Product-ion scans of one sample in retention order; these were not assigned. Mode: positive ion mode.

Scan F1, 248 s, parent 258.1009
m/z: 117.0628, 117.0962, 119.0878, 123.0762, 127.1154, 160.9863, 163.0429, 163.0724, 164.0794, 166.0886, 171.0311, 172.0385, 191.0517, 194.1501, 197.1165, 213.1913, 215.0163, 225.8530, 240.0868, 251.0749, 256.2535, 258.1016
I(rel): 38, 54, 45, 51, 32, 36, 34, 57, 78, 43, 51, 45, 32, 32, 32, 38, 100, 34, 34, 35, 52, 40

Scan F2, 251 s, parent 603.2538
m/z: 199.1435, 215.0295, 225.1257, 259.1002, 260.0989, 261.1066, 263.1196, 267.1378, 275.0891, 289.1505, 289.2237, 323.1992, 337.0817, 337.1133, 339.2172, 353.1803, 365.1360, 366.1354, 367.1135, 367.1444, 367.2081, 391.1500
I(rel): 3, 3, 3, 5, 3, 35, 4, 4, 3, 6, 4, 4, 9, 7, 3, 4, 100, 19, 4, 5, 4, 4

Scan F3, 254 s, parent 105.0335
m/z: 105.0045, 105.0325
I(rel): 12, 100

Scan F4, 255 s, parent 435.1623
m/z: 125.0963, 171.1014, 189.1114, 221.1283, 227.1260, 228.1373, 233.0764, 235.0867, 235.1314, 245.1359, 246.1345, 293.1387, 317.1398, 377.1527, 378.1828, 397.2272, 415.2292, 416.2084, 419.2026, 433.2146, 433.2549, 435.1620
I(rel): 16, 12, 15, 8, 50, 11, 8, 10, 14, 68, 12, 12, 16, 18, 7, 9, 29, 7, 9, 25, 34, 100

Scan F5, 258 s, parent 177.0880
m/z: 95.0782
I(rel): 100

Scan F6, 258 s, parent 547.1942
m/z: 169.1111, 191.1403, 203.1376, 209.0705, 209.1218, 227.0632, 233.0627, 235.1134, 261.1127, 261.1596, 264.2441, 307.1527, 309.0577, 311.1399, 335.1673, 337.1053, 338.0612, 338.1100, 339.1139, 356.0392, 393.1878, 545.0184
I(rel): 3, 3, 3, 5, 3, 3, 10, 3, 7, 3, 3, 4, 3, 4, 4, 100, 3, 19, 9, 3, 4, 4

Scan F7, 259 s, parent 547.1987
m/z: 95.0884, 107.0529, 233.0806, 245.0965, 245.1322, 261.0947, 293.1731, 303.1289, 309.1826, 323.1440, 337.0092, 337.1046, 338.1096, 339.0823, 339.1117, 375.2041, 395.2191, 415.2278, 473.1797, 492.2620, 527.0084, 529.2173
I(rel): 3, 3, 15, 4, 3, 5, 3, 3, 3, 6, 4, 100, 26, 4, 3, 3, 3, 3, 3, 3, 4, 3

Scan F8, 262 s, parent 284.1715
m/z: 84.0838, 93.0636, 97.0987, 107.0503, 113.1011, 123.1188, 133.0672, 147.0665, 163.0844, 165.0465, 167.1408, 183.0779, 189.1245, 195.1622, 211.1156, 215.1884, 242.2307, 247.2392, 260.0479, 265.1389, 265.2251, 267.0295
I(rel): 6, 13, 13, 100, 7, 8, 14, 8, 6, 6, 7, 7, 33, 9, 14, 7, 6, 9, 10, 12, 14, 8

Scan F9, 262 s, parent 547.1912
m/z: 97.1057, 177.1136, 203.0634, 227.1242, 229.0803, 233.0731, 234.0735, 266.1278, 278.1551, 301.1068, 302.0643, 335.1781, 337.1017, 337.2048, 338.0959, 339.1128, 351.1751, 365.1393, 544.3192, 545.2521, 545.2869, 545.3176
I(rel): 4, 3, 2, 3, 3, 18, 5, 3, 3, 3, 2, 3, 100, 3, 12, 3, 3, 4, 3, 4, 5, 5

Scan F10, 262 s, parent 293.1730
m/z: 93.0753, 105.0714, 109.1005, 121.0769, 167.1098, 167.1387, 173.1103, 173.1265, 177.1329, 181.0920, 181.1199, 183.0760, 183.0981, 185.0994, 187.0243, 233.1885, 235.0153, 275.2031, 276.1664, 290.0868, 291.1261, 293.1697
I(rel): 25, 49, 23, 33, 28, 26, 31, 30, 25, 22, 22, 24, 30, 23, 29, 25, 25, 55, 25, 24, 30, 100

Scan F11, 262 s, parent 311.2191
m/z: 85.0670, 95.0418, 123.1086, 125.0928, 129.0674, 153.0946, 155.1012, 155.1137, 157.1058, 161.0653, 171.1377, 181.1274, 196.1385, 203.1297, 237.0856, 257.1415, 257.1843, 293.1847, 293.2104, 295.2075, 309.1802, 311.2150
I(rel): 18, 21, 22, 21, 16, 16, 26, 21, 20, 24, 16, 18, 18, 20, 21, 16, 19, 53, 60, 20, 22, 100

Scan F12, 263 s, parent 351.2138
m/z: 133.1001, 139.0956, 160.9768, 180.0813, 191.1786, 205.1438, 219.1074, 222.0606, 234.1102, 237.1592, 245.2066, 259.1758, 271.0456, 273.1038, 277.2182, 291.1780, 301.0757, 305.1678, 336.0498, 349.1611, 349.2005, 351.2103
I(rel): 4, 3, 3, 4, 3, 3, 3, 3, 3, 2, 3, 3, 3, 3, 2, 4, 4, 3, 3, 7, 14, 100

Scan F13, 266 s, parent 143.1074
m/z: 97.0993, 107.0656, 143.1108
I(rel): 21, 23, 100

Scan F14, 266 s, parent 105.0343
m/z: 105.0343, 105.0729, 105.1436
I(rel): 100, 16, 11

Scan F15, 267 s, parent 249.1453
m/z: 111.0681, 125.0920, 161.0881, 161.1248, 175.0674, 183.0997, 195.1355, 201.1685, 203.1733, 212.0181, 213.1261, 218.0689, 231.1943, 232.2124, 233.1109, 249.1423
I(rel): 9, 9, 12, 8, 6, 6, 11, 8, 8, 8, 12, 8, 5, 6, 6, 100

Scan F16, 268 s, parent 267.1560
m/z: 82.0448, 109.0900, 123.0564, 126.9454, 126.9590, 130.0781, 142.0849, 147.1225, 149.0639, 149.1373, 153.1698, 182.1690, 191.0950, 215.0002, 245.0303, 249.1357, 262.0993, 267.1545
I(rel): 11, 10, 9, 2, 4, 9, 2, 8, 10, 10, 8, 7, 7, 4, 9, 13, 8, 100

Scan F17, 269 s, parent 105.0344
m/z: 105.0038, 105.0322
I(rel): 32, 100

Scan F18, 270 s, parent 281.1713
m/z: 91.0496, 93.0681, 95.0902, 107.0461, 109.0671, 123.1154, 139.0479, 159.0766, 165.0161, 176.9939, 179.1085, 185.1531, 209.1464, 235.1365, 241.0717, 247.1227, 247.2002, 253.0731, 265.2512, 279.1571, 279.2354, 281.1689
I(rel): 10, 8, 14, 8, 13, 9, 7, 18, 10, 11, 8, 15, 10, 7, 9, 10, 9, 9, 12, 19, 13, 100

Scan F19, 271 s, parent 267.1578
m/z: 111.0799, 111.1141, 125.0588, 155.1075, 174.9884, 179.1164, 193.0723, 197.0769, 207.1444, 209.0864, 223.1671, 224.0874, 227.0616, 231.1291, 249.1181, 249.1539, 249.1893, 250.1812, 251.1646, 265.1611, 265.2453, 267.1543
I(rel): 8, 2, 5, 6, 7, 6, 6, 4, 6, 6, 10, 6, 6, 8, 9, 5, 7, 5, 6, 6, 3, 100

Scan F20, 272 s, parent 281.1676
m/z: 107.0507, 123.1133, 133.0627, 149.1354, 158.1062, 163.0790, 167.0802, 172.1124, 175.1114, 187.0945, 189.1738, 197.1473, 199.0674, 211.0731, 225.0937, 227.1387, 237.1535, 239.0977, 239.1385, 263.1547, 264.1998, 265.2594
I(rel): 44, 31, 47, 25, 34, 27, 34, 36, 28, 38, 30, 26, 33, 100, 40, 31, 28, 36, 35, 54, 31, 56

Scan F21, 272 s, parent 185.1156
m/z: 98.9523, 124.0517, 160.9604, 163.1172, 167.0889, 185.1132
I(rel): 9, 17, 15, 17, 8, 100

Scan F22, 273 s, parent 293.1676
m/z: 123.0497, 123.0962, 131.0799, 139.0602, 163.1184, 165.0878, 169.0967, 177.1235, 179.1026, 180.0739, 183.0977, 189.1134, 193.1436, 211.0753, 231.1739, 235.1243, 237.0883, 241.1738, 256.9401, 277.2188, 291.1419, 293.1660
I(rel): 17, 19, 27, 14, 20, 15, 24, 15, 12, 13, 15, 20, 16, 36, 15, 24, 13, 26, 14, 55, 15, 100

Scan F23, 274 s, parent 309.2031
m/z: 95.0149, 107.0946, 115.0389, 123.0264, 139.0757, 175.0986, 191.1416, 212.8717, 235.0414, 247.1864, 255.1770, 273.1776, 273.1984, 275.8862, 290.1729, 291.1766, 291.2020, 292.1870, 293.1710, 293.2198, 307.1790, 309.1986
I(rel): 14, 10, 9, 10, 15, 10, 12, 12, 12, 12, 12, 20, 12, 10, 11, 48, 17, 16, 10, 10, 22, 100

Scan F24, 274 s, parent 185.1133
m/z: 81.0702, 97.1041, 99.0374, 121.1042, 131.0848, 145.1259, 149.0968, 163.1027, 167.1398, 185.1109
I(rel): 8, 19, 4, 16, 12, 8, 25, 12, 14, 100

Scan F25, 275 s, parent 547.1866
m/z: 221.1543, 225.0801, 233.0304, 233.0520, 233.0800, 243.0909, 261.0995, 262.1114, 273.0950, 277.1514, 307.0860, 309.1994, 320.1399, 337.1024, 337.1919, 338.0626, 338.1045, 361.1456, 490.3406, 495.3231, 545.2483, 545.3206
I(rel): 3, 3, 3, 3, 17, 3, 4, 5, 3, 5, 3, 4, 3, 100, 3, 3, 23, 3, 3, 3, 4, 5

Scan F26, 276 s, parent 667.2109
m/z: 197.0183, 258.1362, 291.1838, 293.2161, 316.1811, 325.1973, 335.1877, 337.0485, 337.1042, 337.2003, 338.1000, 339.1134, 350.1957, 351.2137, 353.0990, 353.2285, 354.0885, 355.1093, 365.1272, 425.2258, 464.0966, 665.3781
I(rel): 4, 3, 4, 4, 5, 7, 4, 5, 47, 4, 7, 5, 4, 5, 100, 6, 16, 4, 4, 4, 4, 7

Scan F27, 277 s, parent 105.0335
m/z: 80.5695, 105.0339
I(rel): 6, 100

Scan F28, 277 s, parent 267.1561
m/z: 91.0600, 93.0728, 113.0605, 125.0647, 135.0803, 167.0883, 167.1456, 168.0519, 193.0348, 205.0323, 232.1664, 233.1456, 233.1708, 234.1540, 237.1010, 249.1233, 251.1589, 251.1997, 265.1399, 265.2113, 267.1530
I(rel): 8, 11, 7, 10, 8, 8, 6, 8, 5, 14, 8, 5, 7, 7, 6, 6, 8, 24, 8, 5, 100

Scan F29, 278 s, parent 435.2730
m/z: 113.0654, 117.0933, 129.0903, 145.0942, 161.0602, 171.0980, 177.1239, 189.0876, 193.1292, 235.1408, 283.1434, 309.1400, 319.1835, 342.2027, 367.1490, 383.1928, 399.1137, 399.2197, 433.2125, 433.2505, 433.2899, 435.2665
I(rel): 10, 7, 5, 6, 9, 7, 6, 8, 6, 7, 6, 8, 8, 7, 7, 6, 7, 6, 29, 48, 17, 100

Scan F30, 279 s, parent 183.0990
m/z: 105.0328, 118.9403, 121.0315, 125.0569, 155.0969, 159.9671, 161.0297, 165.0879, 183.0992
I(rel): 15, 12, 10, 12, 7, 20, 6, 8, 100

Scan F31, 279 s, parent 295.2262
m/z: 93.0687, 95.0712, 123.0415, 171.1092, 177.1634, 181.0730, 183.1350, 189.1046, 231.1635, 231.1913, 237.1411, 247.0775, 253.0206, 259.1341, 259.1626, 259.2091, 275.1896, 277.2143, 279.2337, 293.1732, 293.2207, 295.2220
I(rel): 22, 24, 17, 20, 25, 19, 24, 26, 17, 27, 21, 17, 17, 17, 22, 22, 29, 82, 22, 36, 20, 100

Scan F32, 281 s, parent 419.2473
m/z: 125.1002, 173.1164, 179.1824, 204.0738, 209.0692, 217.1226, 219.0880, 220.1460, 227.1248, 228.0567, 247.2151, 249.1472, 287.1634, 301.1082, 321.2420, 339.2429, 351.1527, 389.0826, 399.2170, 400.2130, 417.2008, 417.2764
I(rel): 56, 43, 41, 40, 45, 74, 51, 48, 73, 41, 60, 40, 42, 43, 53, 40, 44, 56, 51, 43, 100, 53

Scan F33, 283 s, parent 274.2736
m/z: 107.0699, 138.9648, 157.1242, 158.0273, 159.1143, 160.9724, 167.1015, 199.0600, 223.1571, 253.0736, 256.2480, 257.2583, 258.2174, 259.1084, 272.2359, 272.2646, 274.2700
I(rel): 4, 3, 3, 3, 3, 3, 3, 3, 4, 6, 5, 4, 3, 5, 5, 3, 100

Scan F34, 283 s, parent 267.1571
m/z: 121.0878, 122.1091, 125.1218, 133.0989, 149.0930, 151.0358, 157.1068, 183.0276, 189.0983, 202.1321, 207.1569, 208.1423, 235.0930, 245.0745, 248.1406, 248.1876, 249.0384, 249.1586, 251.1917, 263.0676, 267.1554
I(rel): 5, 8, 7, 2, 6, 11, 6, 8, 8, 5, 6, 5, 6, 7, 9, 5, 7, 7, 12, 9, 100

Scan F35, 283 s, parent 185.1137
m/z: 94.0750, 99.0616, 125.0661, 163.1141, 163.9421, 166.0861, 181.0283, 185.1154
I(rel): 24, 27, 23, 15, 31, 20, 8, 100

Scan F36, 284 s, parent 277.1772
m/z: 105.0770, 135.0778, 137.1345, 167.0224, 173.1230, 177.1434, 179.0705, 187.1554, 195.0928, 195.1499, 237.0163, 239.1407, 241.1527, 249.1002, 259.1640, 261.1159, 275.2485, 277.1740
I(rel): 6, 6, 9, 5, 6, 4, 2, 3, 5, 6, 5, 7, 5, 4, 4, 4, 3, 100

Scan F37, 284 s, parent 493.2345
m/z: 125.0940, 143.1010, 145.1010, 167.1205, 187.1064, 189.0736, 234.1477, 248.2475, 253.1312, 267.1331, 277.1302, 305.1284, 315.1518, 337.1241, 433.2354, 449.2157, 476.2827, 477.2534, 490.7518, 491.2777, 491.3101, 493.2370
I(rel): 4, 4, 4, 4, 6, 5, 4, 5, 4, 6, 4, 5, 4, 4, 4, 4, 4, 5, 4, 5, 4, 100

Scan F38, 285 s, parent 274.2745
m/z: 105.0287, 107.0887, 127.0777, 165.9058, 210.0496, 215.0282, 256.2626
I(rel): 42, 79, 46, 36, 100, 49, 38

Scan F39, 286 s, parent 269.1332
m/z: 97.0651, 99.0387, 121.0620, 130.1005, 137.0646, 153.0980, 157.0802, 157.1042, 180.9001, 208.1827, 209.1203, 211.1609, 213.0660, 227.1054, 227.1556, 230.2141, 235.2134, 251.1590, 251.1930, 267.1555, 267.1848, 269.1308
I(rel): 6, 7, 11, 14, 7, 8, 12, 6, 11, 9, 5, 8, 12, 7, 8, 7, 12, 14, 30, 15, 11, 100

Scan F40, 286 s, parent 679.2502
m/z: 333.2052, 337.0061, 337.1036, 337.1783, 338.1037, 365.1353, 365.1906, 366.0641, 366.1357, 367.1341, 367.1911, 677.4001
I(rel): 2, 3, 65, 2, 7, 100, 5, 3, 28, 2, 3, 2

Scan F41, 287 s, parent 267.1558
m/z: 113.0795, 128.0654, 135.0822, 155.0476, 155.1105, 160.9965, 183.1317, 193.1185, 195.1146, 208.1943, 209.0691, 211.1050, 222.0925, 231.2202, 248.1441, 249.1148, 251.2000, 255.9824, 265.0676, 267.1536
I(rel): 9, 6, 6, 7, 12, 6, 7, 9, 4, 4, 12, 10, 6, 7, 10, 10, 9, 8, 6, 100

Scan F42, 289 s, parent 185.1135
m/z: 148.0718, 163.1133, 179.9800, 185.1114
I(rel): 8, 19, 6, 100

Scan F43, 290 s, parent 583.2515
m/z: 187.1755, 267.1597, 269.1324, 323.1826, 335.1719, 335.2100, 336.2240, 336.9893, 337.0995, 337.2345, 338.1072, 338.2389, 339.1036, 339.1815, 367.1806, 435.1443, 568.3190, 580.3486, 581.1850, 581.2299, 581.2863, 581.3680
I(rel): 3, 13, 10, 3, 5, 7, 2, 4, 100, 6, 26, 3, 3, 3, 2, 3, 3, 3, 3, 2, 6, 4

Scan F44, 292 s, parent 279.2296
m/z: 95.0840, 97.1024, 98.0611, 105.0690, 107.0454, 138.1353, 139.1098, 139.1478, 153.1244, 155.1032, 177.1335, 179.1110, 181.1245, 196.0680, 216.1832, 218.1100, 233.1318, 260.1291, 261.2022, 261.2213, 277.1729, 279.2276
I(rel): 14, 20, 16, 11, 15, 11, 15, 13, 18, 13, 24, 11, 10, 12, 11, 10, 21, 10, 19, 21, 17, 100

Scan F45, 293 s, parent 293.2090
m/z: 96.0899, 98.9720, 107.0720, 123.1166, 137.0937, 139.0284, 139.1102, 143.0450, 149.0983, 149.1298, 151.1030, 161.1319, 173.1247, 174.1304, 183.0909, 207.1303, 223.1347, 233.0245, 235.1662, 273.1949, 275.1959, 277.2070
I(rel): 18, 26, 24, 31, 36, 24, 22, 29, 51, 33, 26, 31, 34, 36, 21, 24, 38, 29, 23, 31, 100, 40

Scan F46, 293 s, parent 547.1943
m/z: 191.1051, 207.1062, 233.0787, 234.0820, 261.1053, 277.1777, 308.1663, 331.1525, 337.1042, 338.0462, 338.1071, 339.0928, 339.2417, 377.2311, 385.2188, 405.1472, 511.2794, 545.1821, 545.2164, 545.2576, 545.3307, 545.3674
I(rel): 2, 3, 12, 6, 6, 2, 2, 3, 100, 2, 14, 2, 3, 3, 3, 2, 2, 2, 2, 5, 8, 5

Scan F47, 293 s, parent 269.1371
m/z: 91.0230, 91.0563, 121.0645, 125.0932, 127.1061, 157.1238, 170.1137, 181.1059, 189.1637, 191.1745, 205.1950, 209.0603, 209.1115, 222.0682, 243.0762, 245.1020, 250.1509, 251.1769, 251.2000, 252.2135, 267.0853, 267.1623
I(rel): 26, 30, 41, 23, 41, 33, 25, 36, 15, 20, 52, 38, 35, 39, 22, 43, 28, 31, 75, 18, 22, 100

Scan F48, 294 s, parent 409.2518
m/z: 99.0461, 105.0353, 109.1001, 169.1286, 185.0782, 223.1381, 236.0990, 237.1075, 257.0337, 269.1379, 283.1582, 295.0271, 295.0520, 309.1546, 311.2061, 349.1428, 351.1503, 352.2240, 407.1610, 407.2445, 407.2916, 409.2549
I(rel): 5, 4, 5, 4, 4, 6, 4, 4, 4, 9, 4, 4, 5, 5, 4, 6, 5, 4, 7, 9, 4, 100

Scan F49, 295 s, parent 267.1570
m/z: 93.0690, 113.0946, 127.1129, 141.1012, 143.0733, 151.1157, 163.0654, 163.1167, 179.1438, 205.1560, 215.0103, 215.1631, 247.2345, 248.1757, 249.1222, 249.1598, 251.1933, 256.0533, 257.0147, 260.0740, 265.1223, 265.2464
I(rel): 53, 54, 100, 51, 65, 89, 71, 46, 48, 38, 51, 55, 31, 44, 50, 56, 98, 24, 32, 73, 59, 32

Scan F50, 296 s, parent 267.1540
m/z: 99.0671, 117.0894, 123.0716, 153.0597, 167.1324, 177.1215, 189.1651, 205.1948, 207.1189, 215.1749, 222.1617, 225.1879, 248.1699, 251.1947, 267.1541
I(rel): 21, 24, 14, 7, 7, 16, 14, 18, 15, 19, 6, 16, 13, 16, 100

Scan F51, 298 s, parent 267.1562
m/z: 99.0795, 135.1093, 151.1118, 191.1040, 192.1359, 199.0549, 205.1947, 207.0948, 215.1621, 219.0544, 225.0034, 225.0958, 234.9975, 239.2111, 249.2197, 250.1711, 251.1995, 263.0068
I(rel): 32, 46, 39, 41, 38, 31, 23, 24, 39, 39, 37, 27, 20, 41, 19, 25, 100, 32

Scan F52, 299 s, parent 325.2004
m/z: 111.1126, 115.0794, 159.1218, 165.1061, 177.0845, 185.1490, 193.1201, 195.1011, 198.0457, 199.2063, 209.0962, 216.0279, 237.1415, 261.1717, 266.1467, 291.0951, 291.1949, 307.1959, 307.2344, 323.1863, 323.2171, 325.1990
I(rel): 17, 16, 16, 21, 25, 25, 15, 16, 15, 17, 15, 17, 32, 16, 15, 17, 18, 26, 18, 38, 19, 100

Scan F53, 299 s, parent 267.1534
m/z: 107.0873, 133.1022, 135.0792, 139.0708, 162.1439, 178.9671, 190.8987, 209.0548, 209.1126, 223.1372, 223.2169, 243.9634, 245.0856, 249.1343, 249.1747, 250.1176, 250.1814, 263.0769, 265.1321, 265.1584, 265.1985, 267.1544
I(rel): 14, 6, 7, 7, 6, 3, 8, 7, 5, 8, 5, 7, 10, 8, 6, 6, 10, 5, 4, 7, 9, 100

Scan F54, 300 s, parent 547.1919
m/z: 99.0807, 165.1375, 189.1124, 199.0928, 233.0761, 233.1531, 234.0714, 243.2072, 279.1740, 303.1188, 307.0800, 333.1521, 335.2184, 337.1005, 338.1071, 527.2466, 527.3290, 529.2525, 530.3390, 545.3019, 545.3463, 545.4144
I(rel): 4, 3, 4, 3, 15, 4, 5, 3, 3, 3, 5, 7, 5, 100, 32, 3, 5, 4, 3, 11, 12, 3

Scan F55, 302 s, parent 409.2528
m/z: 97.1068, 111.1185, 159.1267, 163.0527, 189.0241, 193.1225, 233.1058, 264.0723, 275.1201, 293.1938, 311.1374, 322.1941, 328.2361, 339.2098, 340.2207, 352.1852, 371.2516, 376.3007, 389.2413, 391.2102, 407.2237, 409.2539
I(rel): 24, 16, 23, 17, 17, 19, 20, 18, 20, 16, 19, 25, 18, 21, 24, 16, 21, 18, 18, 21, 30, 100

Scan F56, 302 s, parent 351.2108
m/z: 95.0103, 139.0130, 151.0553, 154.0447, 161.1307, 176.9848, 185.1071, 185.1382, 186.9065, 196.1377, 223.0200, 243.0603, 243.0887, 255.1859, 259.1111, 265.0607, 304.1291, 333.1162, 333.2059, 349.1221, 349.1974, 349.2668
I(rel): 15, 20, 14, 16, 17, 19, 23, 22, 20, 21, 22, 22, 15, 14, 23, 17, 17, 15, 39, 22, 100, 16

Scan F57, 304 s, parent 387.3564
m/z: 119.0766, 182.0582, 207.1333, 268.1904, 268.2612, 269.2673, 385.2505, 387.3578
I(rel): 2, 2, 2, 3, 100, 21, 3, 70

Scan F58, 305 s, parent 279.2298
m/z: 86.0356, 95.0890, 105.0700, 107.0773, 121.0975, 133.1012, 163.1306, 163.1990, 163.8937, 173.0911, 176.1367, 178.0748, 179.1785, 193.0988, 219.1247, 233.1252, 233.2311, 243.2050, 245.0581, 277.2141
I(rel): 62, 74, 80, 89, 89, 100, 58, 45, 29, 88, 69, 74, 69, 72, 62, 75, 80, 72, 43, 66

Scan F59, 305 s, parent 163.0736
m/z: 105.0315, 107.0763, 113.0995
I(rel): 100, 32, 34

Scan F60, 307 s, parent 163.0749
m/z: 105.0345, 107.0724, 123.0809
I(rel): 100, 9, 16

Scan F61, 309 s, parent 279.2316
m/z: 81.0737, 85.0099, 93.0752, 113.0994, 127.1144, 128.1098, 153.0265, 162.0880, 163.1091, 164.1175, 179.1492, 181.1054, 189.0911, 195.1383, 233.2212, 237.0848, 237.1427, 245.2262, 261.1484, 263.1789, 277.1713, 279.2280
I(rel): 37, 20, 27, 22, 19, 31, 23, 20, 20, 26, 21, 18, 20, 18, 20, 19, 30, 18, 20, 33, 19, 100

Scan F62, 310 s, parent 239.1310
m/z: 105.0329, 117.0800, 123.0854, 137.1286, 163.0770, 164.0765, 177.0905, 181.1522, 223.1303
I(rel): 13, 17, 7, 10, 100, 28, 4, 8, 7

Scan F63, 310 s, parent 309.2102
m/z: 95.0869, 99.0793, 109.0328, 161.0949, 165.0871, 180.0970, 189.1073, 193.1210, 229.0117, 251.1515, 255.1339, 257.1139, 273.1777, 275.1968, 289.1714, 291.1631, 291.1877, 292.1729, 293.1716, 293.2078, 307.1299, 307.1765
I(rel): 33, 31, 29, 49, 33, 33, 43, 34, 25, 26, 39, 35, 64, 100, 37, 41, 69, 51, 49, 53, 39, 86

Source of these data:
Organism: Homo sapiens
MS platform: maXis
Study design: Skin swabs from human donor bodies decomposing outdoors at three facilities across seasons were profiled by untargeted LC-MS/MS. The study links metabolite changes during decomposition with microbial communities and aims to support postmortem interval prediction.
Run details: treatment: decomposition of donor body outdoors; extract: 80% methanol; clinical group: deceased; material: skin swab; method: reverse phase C18, positive ESI, maXis II
Dataset: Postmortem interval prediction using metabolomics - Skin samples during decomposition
